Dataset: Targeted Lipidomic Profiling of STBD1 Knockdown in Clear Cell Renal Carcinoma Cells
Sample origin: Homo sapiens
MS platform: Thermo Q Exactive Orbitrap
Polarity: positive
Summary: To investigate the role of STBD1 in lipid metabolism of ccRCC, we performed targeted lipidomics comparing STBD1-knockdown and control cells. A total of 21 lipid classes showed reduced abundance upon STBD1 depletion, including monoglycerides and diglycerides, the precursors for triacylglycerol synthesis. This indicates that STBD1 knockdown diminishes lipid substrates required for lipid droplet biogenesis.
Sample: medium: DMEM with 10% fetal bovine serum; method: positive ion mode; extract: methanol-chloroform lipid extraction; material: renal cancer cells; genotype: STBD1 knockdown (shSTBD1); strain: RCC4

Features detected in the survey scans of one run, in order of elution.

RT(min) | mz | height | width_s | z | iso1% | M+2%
16.43 | 279.159 | 4.3e4 | 12 | - | - | -
16.43 | 1034.911 | 3.5e4 | 6 | - | - | -
16.43 | 233.190 | 3.3e4 | 10 | - | - | -
16.46 | 815.710 | 6.7e5 | 8 | 1 | 48 | 17
16.46 | 697.590 | 4.7e5 | 6 | 1 | 53 | -
16.46 | 563.504 | 3.2e5 | 6 | - | - | -
16.46 | 526.293 | 3.1e5 | 6 | - | - | -
16.46 | 920.864 | 2.2e5 | 6 | - | - | -
16.46 | 589.519 | 1.8e5 | 5 | - | - | -
16.46 | 537.488 | 1.7e5 | 8 | - | - | -
16.46 | 857.700 | 1.7e5 | 6 | - | - | -
16.46 | 806.760 | 1.3e5 | 8 | 1 | 61 | -
16.46 | 748.527 | 1.0e5 | 8 | - | - | -
16.46 | 811.717 | 1.0e5 | 8 | 1 | 51 | -
16.46 | 856.775 | 1.0e5 | 13 | - | - | -
16.46 | 861.731 | 7.2e4 | 8 | - | - | -
16.46 | 255.195 | 7.1e4 | 12 | - | - | -
16.46 | 666.507 | 5.9e4 | 10 | - | - | -
16.46 | 278.893 | 5.4e4 | 12 | - | - | -
16.46 | 658.510 | 5.2e4 | 12 | - | - | -
16.46 | 990.847 | 4.7e4 | 6 | - | - | -
16.46 | 285.206 | 4.4e4 | 12 | - | - | -
16.46 | 485.468 | 4.2e4 | 6 | - | - | -
16.46 | 685.551 | 3.9e4 | 10 | - | - | -
16.46 | 229.143 | 3.6e4 | 10 | - | - | -
16.46 | 342.308 | 3.2e4 | 10 | - | - | -
16.46 | 410.856 | 2.9e4 | 8 | - | - | -
16.49 | 1036.927 | 2.2e5 | 7 | 1 | 64 | -
16.49 | 994.879 | 1.7e5 | 8 | 1 | 75 | -
16.49 | 1010.910 | 1.4e5 | 10 | - | - | -
16.49 | 1022.911 | 1.3e5 | 7 | - | - | -
16.49 | 1008.895 | 8.1e4 | 8 | 1 | 87 | -
16.49 | 1007.879 | 6.1e4 | 7 | - | - | -
16.49 | 1021.900 | 5.2e4 | 8 | - | - | -
16.49 | 665.460 | 4.4e4 | 12 | - | - | -
16.49 | 218.920 | 4.0e4 | 8 | - | - | -
16.49 | 299.222 | 3.5e4 | 12 | - | - | -
16.49 | 488.395 | 3.3e4 | 10 | - | - | -
16.51 | 453.229 | 5.2e5 | 29 | - | - | -
16.51 | 216.923 | 1.4e5 | 27 | - | - | -
16.51 | 288.922 | 9.8e4 | 12 | - | - | -
16.51 | 1009.821 | 9.7e4 | 10 | - | - | -
16.51 | 948.750 | 8.2e4 | 10 | - | - | -
16.51 | 241.216 | 5.7e4 | 10 | - | - | -
16.51 | 362.926 | 5.4e4 | 10 | - | - | -
16.51 | 227.200 | 3.2e4 | 10 | - | - | -
16.54 | 908.807 | 6.2e5 | 5 | - | - | -
16.54 | 914.817 | 5.3e5 | 11 | 1 | 71 | -
16.54 | 913.762 | 4.1e5 | 5 | 1 | 74 | -
16.54 | 1004.864 | 3.5e5 | 10 | 1 | 75 | -
16.54 | 919.773 | 2.0e5 | 6 | 1 | 83 | -
16.54 | 832.776 | 1.8e5 | 14 | - | - | -
16.54 | 968.861 | 1.7e5 | 18 | - | - | -
16.54 | 528.309 | 1.5e5 | 10 | - | - | -
16.54 | 425.197 | 8.4e4 | 29 | - | - | -
16.54 | 766.582 | 6.6e4 | 11 | - | - | -
16.57 | 383.331 | 4.3e5 | 8 | 1 | 32 | -
16.57 | 502.293 | 4.2e5 | 8 | 1 | 38 | -
16.57 | 724.528 | 1.5e5 | 10 | - | - | -
16.57 | 355.284 | 8.9e4 | 86 | - | - | -
16.57 | 945.788 | 8.5e4 | 11 | - | - | -
16.57 | 239.149 | 8.4e4 | 35 | - | - | -
16.60 | 897.732 | 7.4e5 | 8 | 1 | 50 | 23
16.60 | 1714.510 | 7.0e5 | 5 | 1 | 116 | 56
16.60 | 1741.531 | 4.6e5 | 6 | 1 | 74 | -
16.60 | 986.910 | 4.3e5 | 9 | 1 | 76 | -
16.60 | 944.864 | 4.2e5 | 9 | 1 | 77 | -
16.60 | 313.273 | 3.8e5 | 10 | 1 | 22 | -
16.60 | 907.846 | 3.7e5 | 8 | - | - | -
16.60 | 849.827 | 3.2e5 | 5 | - | - | -
16.60 | 939.715 | 3.1e5 | 6 | - | - | -
16.60 | 949.745 | 2.5e5 | 6 | - | - | -
16.60 | 958.879 | 2.5e5 | 11 | - | - | -
16.60 | 1030.879 | 2.4e5 | 8 | 1 | 50 | -
16.60 | 502.317 | 1.6e5 | 244 | - | - | -
16.60 | 760.584 | 1.4e5 | 32 | - | - | -
16.60 | 556.443 | 1.2e5 | 264 | - | - | -
16.60 | 241.179 | 1.2e5 | 30 | - | - | -
16.60 | 228.195 | 9.4e4 | 8 | - | - | -
16.60 | 270.214 | 9.1e4 | 96 | - | - | -
16.60 | 226.180 | 8.5e4 | 23 | - | - | -
16.60 | 680.480 | 8.5e4 | 16 | - | - | -
16.60 | 488.300 | 8.5e4 | 18 | - | - | -
16.60 | 352.897 | 8.3e4 | 13 | - | - | -
16.62 | 894.845 | 7.4e5 | 6 | 1 | 49 | -
16.62 | 908.862 | 7.0e5 | 6 | - | - | -
16.62 | 549.488 | 7.0e5 | 6 | 1 | 29 | -
16.62 | 909.867 | 6.7e5 | 6 | 1 | 34 | -
16.62 | 605.550 | 6.6e5 | 8 | 1 | 45 | -
16.62 | 871.715 | 5.8e5 | 8 | 1 | 48 | 31
16.62 | 575.503 | 4.3e5 | 8 | 1 | 39 | -
16.62 | 967.851 | 4.1e5 | 6 | - | - | -
16.62 | 966.848 | 3.9e5 | 8 | - | - | -
16.62 | 940.832 | 3.8e5 | 13 | 1 | 71 | -
16.62 | 923.745 | 3.2e5 | 9 | 1 | 65 | -
16.62 | 993.866 | 2.3e5 | 8 | - | - | -
16.62 | 339.289 | 2.0e5 | 8 | - | - | -
16.62 | 416.215 | 1.4e5 | 284 | - | - | -
16.62 | 290.269 | 1.3e5 | 247 | - | - | -
16.62 | 206.189 | 1.2e5 | 13 | - | - | -
